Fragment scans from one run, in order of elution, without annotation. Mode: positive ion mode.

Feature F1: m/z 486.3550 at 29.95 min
486.3483 999
283.2604 830
311.2936 641
401.2703 510
283.1025 487
331.3930 421
207.0754 383
265.1457 373
146.9431 365
269.9688 351
398.1973 349

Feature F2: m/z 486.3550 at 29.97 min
399.2881 999
469.2957 734
468.3808 574
426.2284 227
401.2888 186
451.3154 148
428.2914 117
398.1655 98
442.1880 74
467.4198 72
450.2701 71
427.1802 62
477.5306 57
441.4474 46
367.4131 44
385.2272 42
396.4240 41
370.2488 40
423.1200 40
444.2182 39
425.4012 39
409.3565 39
283.2369 38
198.0647 36
397.1704 35
296.1345 34
239.2174 33
269.1110 33
337.3136 33
443.3151 33
295.2676 32
343.4033 32
440.3129 30
315.3346 30
429.1804 29
284.0815 29

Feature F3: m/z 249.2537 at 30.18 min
132.1619 999
118.1063 298
231.2562 101
189.1693 22

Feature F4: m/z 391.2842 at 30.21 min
391.2785 999
149.0012 678
280.1269 636
149.9547 353
279.1525 300
113.0931 245
374.2384 213
375.1646 162
166.9960 145
71.0664 130
114.0727 121
262.0940 114
168.0509 77
332.1537 73
261.0263 72
334.2083 50
195.0743 37
357.2737 35
347.3012 25
329.3937 23
196.1558 23
333.1492 22
350.1850 21
307.1313 19
362.2538 19
351.1867 18
364.2817 18
356.3353 16
311.1350 15
318.1689 14
384.2954 14

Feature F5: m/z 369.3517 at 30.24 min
369.3559 999
243.2268 355
161.1602 237
257.2266 228
287.2328 223
233.2547 212
259.2248 199
135.1293 193
203.2117 182
189.2146 180
147.1429 166
175.1883 155
273.2467 154
215.1968 135
149.1649 131
219.2451 127
229.2270 119
247.2534 91
205.2100 87
217.2031 78
313.2988 74
163.1720 72
351.1365 68
285.2570 66
327.1203 63
109.1245 57
245.2169 56
179.2063 55
95.1271 49
121.1118 46
271.2551 45
193.2252 41
299.2314 39
123.1099 38
261.2518 35
191.2121 34

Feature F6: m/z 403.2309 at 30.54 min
283.2635 999
284.2669 214
384.2285 67
385.2324 27

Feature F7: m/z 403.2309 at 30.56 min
283.2866 999
329.1596 364
284.2680 314
385.3377 210
384.3463 67
343.1727 56
386.1739 54
345.2614 46
361.2492 33
359.0439 27
273.0674 25
367.3752 25
328.2198 24
357.3165 21
284.9338 20

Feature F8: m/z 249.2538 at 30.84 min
132.1012 999
118.1277 294
231.1637 106
207.1094 27
203.2338 26
189.1398 24

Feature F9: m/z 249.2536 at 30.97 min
132.0741 999
118.1127 302
231.1135 104
189.0465 29

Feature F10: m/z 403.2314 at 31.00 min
283.3005 999
329.0985 429
284.2838 302
385.3052 229
384.2981 73
361.2996 58
343.1171 56
386.2711 50
345.1151 33
367.3744 31
273.1522 27
357.1856 23
255.1986 22
313.3206 20

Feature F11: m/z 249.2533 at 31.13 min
132.1102 999
118.0909 296
231.1246 110
189.1006 25

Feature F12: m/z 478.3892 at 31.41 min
461.2779 999
460.3978 631
418.2707 329
419.2827 311
393.1688 187
443.3376 171
420.3865 169
459.4934 151
421.2553 134
442.2939 114
469.5594 114
417.3194 88
347.1736 83
404.4737 81
432.5036 70
435.2885 70
391.2342 70
415.3428 65
375.3259 64
434.3450 64
361.2456 59
337.3375 56
348.1967 56
390.3080 51
363.2571 50
377.1486 49
157.1230 49
437.1743 48
394.1906 45
389.2672 44
450.6650 44
123.1109 43
449.4890 43
379.2388 42
235.2379 42
321.2451 42

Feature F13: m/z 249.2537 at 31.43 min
132.1243 999
118.1099 276
231.1378 127
189.1369 21

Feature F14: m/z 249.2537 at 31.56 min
132.1342 999
118.1155 290
231.1490 117
249.2577 99
207.1358 21

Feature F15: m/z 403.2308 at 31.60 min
283.2636 999
284.2670 211
384.2281 61
385.2316 31

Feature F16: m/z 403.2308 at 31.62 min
283.2877 999
329.0789 407
284.2729 314
385.2805 196
384.3076 65
343.1295 64
386.2426 60
361.2956 41
345.1805 36
367.3324 36
313.3221 26
359.2761 23
357.3192 21
273.1095 21

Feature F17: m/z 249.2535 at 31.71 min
132.1127 999
118.0988 260
231.1558 114
189.0924 21

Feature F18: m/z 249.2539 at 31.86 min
132.1264 999
118.1103 264
231.1444 118

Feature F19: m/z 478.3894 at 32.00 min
478.3865 999
461.3463 428
460.4311 389
418.2936 139
419.2035 123
443.2698 103
393.3102 100
459.4775 95
421.1996 80
435.3074 60
420.2251 53
442.3966 52
415.3348 48
391.2304 48
433.2866 43
434.1947 38
417.3466 38
390.3033 37
436.2032 37
293.2104 36
365.3216 35
469.3855 31
379.3181 29
432.2994 28
397.2092 28
469.9972 27
348.2391 27
123.1565 27
378.2962 27
381.3781 25
349.2460 23
394.1589 23
405.2459 22
347.2241 22
401.3027 21
339.3000 21

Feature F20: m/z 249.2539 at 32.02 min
132.1609 999
118.1284 273
231.1482 111
189.0828 22

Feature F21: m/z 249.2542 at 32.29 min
132.1682 999
118.1214 283
231.1743 121
221.2206 22
189.1479 22
207.1841 21

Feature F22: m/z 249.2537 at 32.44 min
132.1111 999
118.1184 260
231.1454 113
189.1956 26

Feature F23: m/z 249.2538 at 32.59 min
132.1448 999
118.1065 329
231.1598 110
189.1750 26
203.1483 23

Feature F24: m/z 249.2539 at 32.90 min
132.1180 999
118.1133 264
231.1509 111
203.2146 23
189.1022 23
207.1031 20

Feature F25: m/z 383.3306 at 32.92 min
365.2273 999
323.1628 229
327.1195 219
253.1346 150
295.2182 147
366.1528 119
301.3030 111
347.2580 99
325.1858 91
247.2806 90
123.0320 85
225.1334 82
137.1336 81
163.1281 79
309.2291 71
239.2625 70
251.2171 66
324.3267 57
209.2155 57
267.2376 57
211.1784 57
281.0414 55
237.1246 54
157.0952 54
195.1184 54
193.1874 53
311.1744 53
269.1844 52
223.1673 50

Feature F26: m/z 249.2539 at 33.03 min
132.1225 999
118.1205 289
231.1508 103
189.0791 25

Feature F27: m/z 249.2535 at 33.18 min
132.1206 999
118.1115 282
231.1696 119
189.2084 20

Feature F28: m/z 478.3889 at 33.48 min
461.3501 999
418.0894 505
459.8702 504
419.1888 334
421.1752 212
420.3354 196
443.2146 181
393.3040 161
442.4768 138
397.2026 133
391.3009 119
435.2820 116
347.2346 105
469.3320 103
462.3081 96
434.2270 89
349.2622 87
470.1511 86
378.1651 81
389.2809 80
394.1175 77
320.2076 77
415.3582 76
436.1864 76
363.3708 75
321.1535 75
401.8031 73
433.3804 71
365.2649 70
437.2050 67
265.1000 65
351.4290 64
450.4412 64
348.1751 62
390.3615 62
307.2713 62

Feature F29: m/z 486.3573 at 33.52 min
255.2353 999
401.3470 897
124.0835 889
140.8682 802
437.3583 800
430.2111 787
187.9242 718
423.5095 667
129.0539 659

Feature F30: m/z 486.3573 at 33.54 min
486.3620 999
399.3024 426
468.3664 289
469.2720 243
426.1615 91
401.2751 62
428.2654 58
451.3687 30
450.6622 30
354.2360 28
398.4170 27
427.3271 25
356.1924 24
467.4338 24
477.3304 23
441.4065 23
397.4329 22
409.2919 20
337.2037 20
404.3860 18
355.1452 18
352.2597 17
429.2135 17
423.3213 17
444.2606 16
310.2982 15
470.2360 15
311.3079 15
478.2677 15
255.2787 15
368.1736 15
443.1827 14
442.2425 14
268.2656 14
396.2598 14
386.3284 13

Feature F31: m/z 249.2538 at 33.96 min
132.1293 999
118.1250 283
231.1472 110
189.1797 27
203.1296 21

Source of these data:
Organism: Homo sapiens
Instrument: LTQ Velos ETD
Run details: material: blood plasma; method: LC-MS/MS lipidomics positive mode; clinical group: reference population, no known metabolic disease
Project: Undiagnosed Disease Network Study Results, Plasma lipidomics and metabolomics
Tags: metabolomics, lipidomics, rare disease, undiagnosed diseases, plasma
